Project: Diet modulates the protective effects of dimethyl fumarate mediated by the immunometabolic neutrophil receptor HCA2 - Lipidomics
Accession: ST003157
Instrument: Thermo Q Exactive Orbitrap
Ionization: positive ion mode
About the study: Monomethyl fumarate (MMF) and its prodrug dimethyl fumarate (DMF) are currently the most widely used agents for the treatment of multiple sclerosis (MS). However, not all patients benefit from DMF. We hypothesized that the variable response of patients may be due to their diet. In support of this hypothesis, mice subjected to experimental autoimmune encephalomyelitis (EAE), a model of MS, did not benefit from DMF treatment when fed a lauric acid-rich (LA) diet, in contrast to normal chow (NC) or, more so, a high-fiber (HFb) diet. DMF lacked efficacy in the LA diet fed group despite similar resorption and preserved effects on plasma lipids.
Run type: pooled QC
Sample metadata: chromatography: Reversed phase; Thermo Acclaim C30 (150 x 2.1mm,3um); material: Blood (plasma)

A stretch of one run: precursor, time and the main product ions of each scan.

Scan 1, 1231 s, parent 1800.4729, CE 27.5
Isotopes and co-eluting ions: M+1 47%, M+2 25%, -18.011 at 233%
270.4182:370 299.0633:396 563.2071:441 661.7177:387 726.7604:342 929.7526:698 930.7638:999 955.7783:652 956.7847:569 987.8386:427

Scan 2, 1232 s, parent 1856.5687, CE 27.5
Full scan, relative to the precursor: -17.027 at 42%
135.1171:390 193.7595:424 221.4187:410 337.6607:486 339.2899:665 376.6152:497 380.1691:532 603.5364:999 651.5349:905 1337.4567:792

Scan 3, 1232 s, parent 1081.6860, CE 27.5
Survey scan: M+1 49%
90.9770:999 91.9511:674 125.9770:148 158.9646:631 184.0744:163 226.9524:216 410.7214:139 431.7922:155 474.9810:148 743.7031:143

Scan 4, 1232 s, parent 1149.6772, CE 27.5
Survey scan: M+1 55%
90.9769:338 91.9505:999 158.9646:314 226.9528:386 270.9390:182 497.1782:175 793.4492:202 812.3743:174 877.7180:211 897.0076:197

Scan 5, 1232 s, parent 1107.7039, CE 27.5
90.9770:999 91.9478:475 91.9545:602 158.9649:533 298.1174:193 326.9744:186 365.1657:160 390.1852:166 409.2682:186 718.8388:261

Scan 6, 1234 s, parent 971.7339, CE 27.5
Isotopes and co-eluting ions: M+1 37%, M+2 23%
91.9484:116 91.9544:115 181.1471:62 282.1806:52 345.9102:62 599.5016:87 621.4788:87 647.5016:75 791.9001:67 903.7433:999

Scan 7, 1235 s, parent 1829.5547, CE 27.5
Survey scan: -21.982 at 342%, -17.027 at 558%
218.3578:662 256.1969:725 272.8328:768 298.5857:715 382.8769:710 603.5361:999 808.6125:821

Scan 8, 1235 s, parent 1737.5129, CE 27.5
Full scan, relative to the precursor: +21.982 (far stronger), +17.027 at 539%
171.9474:399 225.0437:651 239.0956:999 249.7890:411 252.2538:396 291.3359:437 299.0633:454 385.9344:458 490.8716:553 1056.9814:541

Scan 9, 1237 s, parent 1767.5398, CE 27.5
203.1804:138 575.5076:190 577.5217:137 589.5204:201 599.5054:134 602.5219:134 625.5250:127 651.5408:128 955.7766:999 956.7715:651

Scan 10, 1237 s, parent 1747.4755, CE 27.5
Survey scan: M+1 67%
221.7268:228 282.4588:223 479.3966:291 647.5031:328 866.7380:337 903.7478:999 904.7536:577 929.7534:415 1164.3333:300 1321.8280:331

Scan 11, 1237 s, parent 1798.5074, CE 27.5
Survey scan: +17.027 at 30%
541.2183:277 545.1534:306 891.7499:496 892.7468:488 903.7549:399 917.7725:308 929.7640:999 930.7725:932 1026.8525:355 1281.3159:313

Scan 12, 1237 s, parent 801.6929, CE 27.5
91.9500:859 91.9550:478 124.0222:457 184.0741:778 204.1873:440 243.9437:401 326.3750:489 801.6897:999
